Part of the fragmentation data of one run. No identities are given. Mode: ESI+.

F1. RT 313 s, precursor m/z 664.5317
strong (>30%): 664.534
medium (5-30%): 227.199 577.424
weak (<5%): 177.114 277.211 321.250 517.444 604.363 608.402 647.431

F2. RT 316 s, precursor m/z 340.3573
strong (>30%): 211.096 340.359
medium (5-30%): 73.031 102.096 102.130 127.090
weak (<5%): 57.074 57.078 113.130 255.132

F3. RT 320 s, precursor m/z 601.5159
strong (>30%): 601.516
weak (<5%): 133.086 175.100 283.154 406.371 415.243 415.260 416.250 481.300 584.438

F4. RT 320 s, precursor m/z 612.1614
strong (>30%): 281.051 355.071 612.170
medium (5-30%): 207.028 223.063 297.086 299.055
weak (<5%): 266.992

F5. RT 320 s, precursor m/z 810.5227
strong (>30%): 625.520 810.522
weak (<5%): 339.292 531.482

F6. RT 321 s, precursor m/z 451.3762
strong (>30%): 352.359
medium (5-30%): 59.067 149.023
weak (<5%): 60.085

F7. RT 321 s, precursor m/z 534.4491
strong (>30%): 88.113 534.449
medium (5-30%): 397.045 411.084 517.220
weak (<5%): 97.072 106.086 123.125 143.156 145.016

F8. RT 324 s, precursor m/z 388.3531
strong (>30%): 371.228 388.353
medium (5-30%): 89.062 129.053 267.268 284.298 344.327 358.256 371.316
weak (<5%): 328.083

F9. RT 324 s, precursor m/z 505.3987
strong (>30%): 59.063 470.371
medium (5-30%): 167.075 432.350
weak (<5%): 74.096

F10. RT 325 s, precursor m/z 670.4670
strong (>30%): 653.439 670.466
medium (5-30%): 119.085 413.323 515.375 533.377
weak (<5%): 267.269 385.290 519.365 635.436

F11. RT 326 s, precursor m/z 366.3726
strong (>30%): 279.094
medium (5-30%): 88.115 201.047 282.180
weak (<5%): 100.112 223.076

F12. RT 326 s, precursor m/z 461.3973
strong (>30%): 429.369 461.398
medium (5-30%): 131.084 149.102 419.347

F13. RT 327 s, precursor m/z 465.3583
strong (>30%): 430.377
medium (5-30%): 165.092 166.071 429.378 432.350 432.363 448.385
weak (<5%): 166.092 412.357 448.341

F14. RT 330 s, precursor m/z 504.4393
strong (>30%): 431.374 469.381
medium (5-30%): 279.973 430.361 471.378
weak (<5%): 88.111

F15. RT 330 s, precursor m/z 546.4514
strong (>30%): 100.115 473.423

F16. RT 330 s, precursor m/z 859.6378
strong (>30%): 413.268 859.640
medium (5-30%): 469.327 469.365 519.487 799.488
weak (<5%): 575.494 799.527

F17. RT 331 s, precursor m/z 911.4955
strong (>30%): 520.496 911.498
medium (5-30%): 519.487 521.470 521.511
weak (<5%): 280.969 520.520 521.493

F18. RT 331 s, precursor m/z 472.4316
strong (>30%): 133.089 147.081 165.088 222.918 227.196 233.198 253.154 315.187 343.174 427.325

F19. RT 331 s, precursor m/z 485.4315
strong (>30%): 452.323 452.378 467.350
medium (5-30%): 59.064 452.360

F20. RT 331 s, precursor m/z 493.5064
strong (>30%): 102.129 103.130 493.509
medium (5-30%): 255.094 307.114 430.387 452.362 476.191 476.297

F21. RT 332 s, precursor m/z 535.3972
strong (>30%): 461.418 462.421 535.389
medium (5-30%): 88.113 412.085 440.128 475.291

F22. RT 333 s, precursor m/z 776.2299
strong (>30%): 341.021 355.069 371.103 445.123 776.232
medium (5-30%): 281.050 429.094 590.511 741.189 741.215

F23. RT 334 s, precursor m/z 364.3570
strong (>30%): 364.356
medium (5-30%): 88.119

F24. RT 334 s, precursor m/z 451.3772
strong (>30%): 451.380
medium (5-30%): 163.073 165.089 279.195 293.201 373.310 391.319 391.336 409.321 409.338

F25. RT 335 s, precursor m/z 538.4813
strong (>30%): 88.113 451.391 538.481
medium (5-30%): 100.111 283.049
weak (<5%): 281.051

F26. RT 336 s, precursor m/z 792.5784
strong (>30%): 337.279 339.287 775.548
medium (5-30%): 339.312 341.301 341.319 757.514
weak (<5%): 733.441 775.497

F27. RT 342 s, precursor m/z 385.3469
strong (>30%): 385.343
medium (5-30%): 59.064 97.068 109.074 228.135 255.125 256.127
weak (<5%): 73.036 227.130 367.336

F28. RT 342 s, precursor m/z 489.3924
strong (>30%): 429.370 489.393
medium (5-30%): 131.088 149.099 177.089
weak (<5%): 163.079 191.103 317.244 331.268 383.366

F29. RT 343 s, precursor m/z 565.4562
strong (>30%): 489.395 565.460
medium (5-30%): 337.274 429.367
weak (<5%): 59.063

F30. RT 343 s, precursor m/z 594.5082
strong (>30%): 469.364 489.394
medium (5-30%): 88.116 451.366 594.511
weak (<5%): 203.068 487.076

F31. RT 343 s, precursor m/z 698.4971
strong (>30%): 698.493
medium (5-30%): 533.394 638.158 653.437
weak (<5%): 119.082 215.112 413.313 413.341 547.384 681.445

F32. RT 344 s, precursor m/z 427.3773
strong (>30%): 165.091 185.117 345.260
medium (5-30%): 121.064 205.128

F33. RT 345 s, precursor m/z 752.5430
strong (>30%): 752.549
medium (5-30%): 413.333 693.431
weak (<5%): 100.114 146.979 413.205 595.480 657.201 671.248 699.292

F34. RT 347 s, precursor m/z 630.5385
strong (>30%): 343.312 531.383
medium (5-30%): 240.133 342.303

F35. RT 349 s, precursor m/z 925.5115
strong (>30%): 925.504
weak (<5%): 343.201

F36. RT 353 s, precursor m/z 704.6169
strong (>30%): 184.074
medium (5-30%): 185.077
weak (<5%): 125.000 686.569

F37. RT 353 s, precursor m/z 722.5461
strong (>30%): 722.548
weak (<5%): 184.075 337.269 462.794 502.493 607.564

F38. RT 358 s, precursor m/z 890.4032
strong (>30%): 873.384
medium (5-30%): 872.384 890.407
weak (<5%): 677.276 754.306 755.319 794.326 805.555

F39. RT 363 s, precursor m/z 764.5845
strong (>30%): 184.073 579.532 623.504
medium (5-30%): 706.535
weak (<5%): 337.273 339.288 526.325

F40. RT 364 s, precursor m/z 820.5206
strong (>30%): 820.523
medium (5-30%): 603.526 761.448 761.473
weak (<5%): 184.069 293.215 385.268 604.526 629.562 733.566

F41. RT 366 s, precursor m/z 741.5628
strong (>30%): 741.559
medium (5-30%): 184.073 600.505 682.498
weak (<5%): 185.077 556.503 557.521 558.512 599.501 681.529

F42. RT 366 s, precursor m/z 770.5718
strong (>30%): 770.565
medium (5-30%): 184.073 580.536 581.538 711.432
weak (<5%): 579.523 579.545 581.590 587.437 753.548

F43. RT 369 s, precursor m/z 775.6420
strong (>30%): 717.587
medium (5-30%): 184.073 775.643

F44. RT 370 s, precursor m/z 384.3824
strong (>30%): 227.128 255.122 384.385
medium (5-30%): 57.074 73.030 121.066 133.087 165.091 209.118 311.299

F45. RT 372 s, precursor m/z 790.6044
strong (>30%): 605.544 732.551
medium (5-30%): 184.074
weak (<5%): 604.539 649.516

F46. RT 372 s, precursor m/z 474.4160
strong (>30%): 416.364 474.423
medium (5-30%): 59.063 151.078 191.111

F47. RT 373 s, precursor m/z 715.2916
strong (>30%): 184.078 283.220

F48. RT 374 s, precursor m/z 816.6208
strong (>30%): 758.568
medium (5-30%): 184.074 631.556

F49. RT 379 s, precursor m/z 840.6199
strong (>30%): 655.565 782.566
medium (5-30%): 184.074

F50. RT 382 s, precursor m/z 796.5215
strong (>30%): 580.539 796.528
medium (5-30%): 579.539 737.451 779.567
weak (<5%): 162.955 184.076 607.562 778.561 793.979

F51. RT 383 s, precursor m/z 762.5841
strong (>30%): 762.579
medium (5-30%): 184.073 186.076 577.519
weak (<5%): 185.075 187.083 621.473 621.500 719.457 758.553

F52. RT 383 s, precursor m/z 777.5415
strong (>30%): 777.544
medium (5-30%): 478.321 502.323 502.347 591.525 592.547 637.419 758.578
weak (<5%): 575.506 690.530

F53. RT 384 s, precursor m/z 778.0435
strong (>30%): 778.037
medium (5-30%): 478.309 502.333 503.341 575.475 579.528
weak (<5%): 502.316 579.559 649.932 665.276

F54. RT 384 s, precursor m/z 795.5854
strong (>30%): 579.533 795.580
medium (5-30%): 778.556 784.580
weak (<5%): 184.070 447.995 606.566 700.277 758.574 781.537

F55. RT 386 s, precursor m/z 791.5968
strong (>30%): 606.552
medium (5-30%): 605.550
weak (<5%): 184.073 650.519

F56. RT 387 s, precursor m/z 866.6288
strong (>30%): 808.585
medium (5-30%): 184.072 781.557
weak (<5%): 504.349 681.575 767.544 806.482 806.506 806.550

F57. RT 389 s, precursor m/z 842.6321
strong (>30%): 784.586
medium (5-30%): 184.073 657.579 842.636

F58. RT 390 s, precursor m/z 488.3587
strong (>30%): 430.380 488.358
medium (5-30%): 164.085 165.092 359.209 471.335
weak (<5%): 59.063 277.218 429.043 443.258

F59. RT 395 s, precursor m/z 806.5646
strong (>30%): 806.564
medium (5-30%): 623.498 747.487
weak (<5%): 146.982 601.516

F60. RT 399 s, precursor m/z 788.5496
strong (>30%): 788.554
medium (5-30%): 603.532 729.484
weak (<5%): 146.982 184.072 605.482

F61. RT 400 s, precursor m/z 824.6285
strong (>30%): 766.573
medium (5-30%): 184.073 725.529 764.482 824.622
weak (<5%): 362.281 721.430 762.459 762.486

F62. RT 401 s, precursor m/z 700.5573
strong (>30%): 337.274 364.262
medium (5-30%): 460.285 559.508
weak (<5%): 266.284 279.267 311.258 682.516

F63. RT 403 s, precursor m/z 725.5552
strong (>30%): 361.273 362.276 364.260 365.264 584.511
medium (5-30%): 266.282 485.285 583.509 707.515
weak (<5%): 484.278

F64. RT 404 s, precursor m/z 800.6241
strong (>30%): 742.572
medium (5-30%): 184.073 740.476 800.618
weak (<5%): 738.473

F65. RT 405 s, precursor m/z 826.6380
strong (>30%): 768.587
medium (5-30%): 184.073 826.638
weak (<5%): 766.497

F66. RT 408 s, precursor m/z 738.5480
strong (>30%): 361.275 738.543
medium (5-30%): 378.276 597.530
weak (<5%): 203.179 269.229 280.301 350.243 389.296 597.510

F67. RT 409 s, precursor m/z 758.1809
strong (>30%): 184.073
weak (<5%): 125.002

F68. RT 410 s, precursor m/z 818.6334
strong (>30%): 760.585
medium (5-30%): 184.074 633.581

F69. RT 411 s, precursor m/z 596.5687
strong (>30%): 407.319 596.575
medium (5-30%): 59.063 299.214 325.248 353.267 379.290 491.403 519.428 579.474

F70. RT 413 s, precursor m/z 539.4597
strong (>30%): 281.057 313.273 506.103 521.458
medium (5-30%): 282.050 283.055 284.057 418.034 521.520 522.113

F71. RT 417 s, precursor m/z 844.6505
strong (>30%): 786.597
medium (5-30%): 184.073 659.595 844.649

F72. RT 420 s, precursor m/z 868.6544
strong (>30%): 810.601
medium (5-30%): 184.073 683.597 868.643
weak (<5%): 765.459 769.551 808.485 808.539 808.583

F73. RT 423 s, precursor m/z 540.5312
strong (>30%): 522.514 522.532
medium (5-30%): 256.252

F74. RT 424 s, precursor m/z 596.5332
strong (>30%): 519.473 547.476 579.503 596.533
medium (5-30%): 264.268 277.178 325.239 337.271 534.521 561.520

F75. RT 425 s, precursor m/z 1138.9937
strong (>30%): 574.519 587.467 587.555 1138.987
weak (<5%): 575.536 587.419

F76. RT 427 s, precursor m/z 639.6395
strong (>30%): 88.114 639.639
medium (5-30%): 264.268 534.523 552.534
weak (<5%): 282.281 516.510 637.604

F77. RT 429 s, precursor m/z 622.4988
strong (>30%): 405.303 517.429 622.506
medium (5-30%): 261.214 325.242 327.254 407.309 415.362 604.624 605.481

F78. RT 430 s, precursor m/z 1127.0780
strong (>30%): 574.518 575.532

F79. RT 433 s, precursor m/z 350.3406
strong (>30%): 350.343
medium (5-30%): 98.985 149.024 322.235
weak (<5%): 88.110

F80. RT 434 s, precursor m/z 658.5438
strong (>30%): 337.276 658.540
medium (5-30%): 287.240 339.295 593.366 623.478 623.518 641.514
weak (<5%): 243.214 593.344

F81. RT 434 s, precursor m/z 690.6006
strong (>30%): 100.112 327.291 690.592
medium (5-30%): 184.072 279.268 313.266 327.306 549.521 575.484

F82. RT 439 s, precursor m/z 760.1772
strong (>30%): 184.074
medium (5-30%): 125.001
weak (<5%): 185.075 579.553

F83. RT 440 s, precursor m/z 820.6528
strong (>30%): 762.599
medium (5-30%): 184.073 820.645

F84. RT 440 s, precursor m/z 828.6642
strong (>30%): 770.607
medium (5-30%): 184.071 768.486 768.504 768.538 768.579 768.615
weak (<5%): 605.542 728.546 811.502

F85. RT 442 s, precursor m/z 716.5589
strong (>30%): 339.288 716.557
medium (5-30%): 378.277 575.542
weak (<5%): 184.074 280.297 293.286 327.289 353.302 462.301

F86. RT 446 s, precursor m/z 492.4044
strong (>30%): 102.129 363.171 419.228
medium (5-30%): 100.119 101.116 175.111 251.038 307.105 475.288 475.308

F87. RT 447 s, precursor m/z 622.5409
strong (>30%): 587.492 587.517 622.546
medium (5-30%): 325.274 325.298 327.295 337.274 339.291 439.382 605.499

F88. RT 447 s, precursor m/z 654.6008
strong (>30%): 88.112 654.597
medium (5-30%): 88.075 100.119

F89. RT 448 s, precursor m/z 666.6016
strong (>30%): 100.113 666.598
medium (5-30%): 59.064 294.182
weak (<5%): 83.088 293.173 293.190 606.446 606.458 649.528

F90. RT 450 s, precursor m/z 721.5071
strong (>30%): 580.538 721.506
medium (5-30%): 579.533
weak (<5%): 59.063

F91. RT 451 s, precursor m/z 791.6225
strong (>30%): 791.619
medium (5-30%): 184.073 606.554
weak (<5%): 125.001 185.075 186.078 605.544 615.521

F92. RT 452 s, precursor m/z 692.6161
strong (>30%): 100.113 692.619
medium (5-30%): 319.196 320.198 632.465
weak (<5%): 55.056 83.087 293.178 294.189 631.455

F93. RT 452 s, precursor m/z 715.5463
strong (>30%): 715.549
medium (5-30%): 633.488
weak (<5%): 343.189 445.207 653.437 655.468 683.440

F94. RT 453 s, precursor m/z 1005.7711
strong (>30%): 615.497
medium (5-30%): 413.267 1005.773

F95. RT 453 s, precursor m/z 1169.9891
strong (>30%): 615.496
medium (5-30%): 577.477 1169.997
weak (<5%): 574.518

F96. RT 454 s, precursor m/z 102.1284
strong (>30%): 102.129
medium (5-30%): 60.047 60.084
weak (<5%): 57.079 58.067 74.097

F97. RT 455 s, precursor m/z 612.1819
strong (>30%): 313.274 314.278 338.277 576.506 577.510
medium (5-30%): 315.280 337.274 339.281 594.510 612.182

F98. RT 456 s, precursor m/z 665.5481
strong (>30%): 496.269 497.270 552.330 553.332 609.397
medium (5-30%): 440.205 441.208 495.262 608.393
weak (<5%): 439.202

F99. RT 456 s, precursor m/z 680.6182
strong (>30%): 607.391 663.452
medium (5-30%): 439.203 495.266 551.329
weak (<5%): 383.140

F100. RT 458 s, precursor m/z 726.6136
strong (>30%): 641.510 666.469 685.429
medium (5-30%): 337.279 453.342 549.475 610.392 664.497 665.464 691.578

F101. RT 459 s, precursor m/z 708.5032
strong (>30%): 495.265 551.330 607.389 663.454 708.496
medium (5-30%): 88.113 439.216 495.238
weak (<5%): 89.117 663.409

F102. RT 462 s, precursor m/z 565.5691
strong (>30%): 565.568
medium (5-30%): 281.297 282.280 299.308 309.329 310.310 327.333
weak (<5%): 361.181 362.189 548.401

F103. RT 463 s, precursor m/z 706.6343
strong (>30%): 88.114 706.625
medium (5-30%): 100.112 565.556 605.470
weak (<5%): 88.077 184.072 316.194 607.594 629.559

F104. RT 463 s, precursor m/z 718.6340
strong (>30%): 718.630
medium (5-30%): 100.114 184.073 658.483
weak (<5%): 83.087 319.196 320.202 376.224 577.516 603.537

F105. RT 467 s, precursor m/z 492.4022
strong (>30%): 102.129 492.405
medium (5-30%): 100.112 149.024 307.110 363.156 397.074 419.236 419.257 475.299

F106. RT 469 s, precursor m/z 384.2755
strong (>30%): 121.065 255.119
medium (5-30%): 81.075 227.123 227.136 288.926
weak (<5%): 57.077 73.035 323.997

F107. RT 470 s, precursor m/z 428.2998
strong (>30%): 271.154 428.303
medium (5-30%): 102.126 133.082 299.150
weak (<5%): 100.113

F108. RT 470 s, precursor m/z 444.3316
strong (>30%): 315.183 427.309 444.328
medium (5-30%): 133.088 413.809 427.377
weak (<5%): 177.114 233.182

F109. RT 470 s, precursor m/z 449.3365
strong (>30%): 59.063 449.337
weak (<5%): 59.083

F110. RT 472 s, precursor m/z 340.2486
strong (>30%): 211.095 340.245
medium (5-30%): 73.033 102.127
weak (<5%): 88.111

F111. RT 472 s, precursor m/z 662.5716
strong (>30%): 313.276 627.528 645.542 662.567
medium (5-30%): 203.183 339.290 341.302 363.284 389.311 439.379

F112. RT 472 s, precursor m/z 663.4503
strong (>30%): 495.267 607.393 663.443
medium (5-30%): 287.231 315.268 439.212 551.333 628.550 645.549 646.524

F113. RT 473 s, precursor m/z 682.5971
strong (>30%): 88.114 496.279 609.398 665.453
medium (5-30%): 100.111 497.271 497.292 553.321 665.466 665.492

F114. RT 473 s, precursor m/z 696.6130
strong (>30%): 696.612
medium (5-30%): 88.113 311.297 581.540
weak (<5%): 88.079 102.130 423.307 577.522 577.537 579.547

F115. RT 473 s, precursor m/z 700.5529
strong (>30%): 355.278 579.526 580.532 602.521 618.503 700.557
medium (5-30%): 337.269 580.557 618.547 683.527

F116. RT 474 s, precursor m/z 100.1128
strong (>30%): 55.057 83.087 100.114
medium (5-30%): 58.068

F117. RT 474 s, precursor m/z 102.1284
strong (>30%): 102.128
medium (5-30%): 60.047 60.083
weak (<5%): 58.067 59.067 74.099

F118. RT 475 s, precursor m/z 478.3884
strong (>30%): 88.113 478.390

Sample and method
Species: Homo sapiens
Study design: Study of how chronic exercise training and an acute exercise session affect metabolic risk factors and adipose tissue in overweight adults. Adipose tissue was sampled before and one hour after a 1 h exercise session. Pooled plasma, lipid standards and experiment pools serve as controls.
Treatment: one hour after acute exercise
Material: subcutaneous adipose tissue
Method: QTOF positive mode
Data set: Metabolomics Workbench ST000777 - GNPS - Metabolic Adaptations to Chronic and Acute Exercise in Overweight Adults (ATX-Study) preliminary data
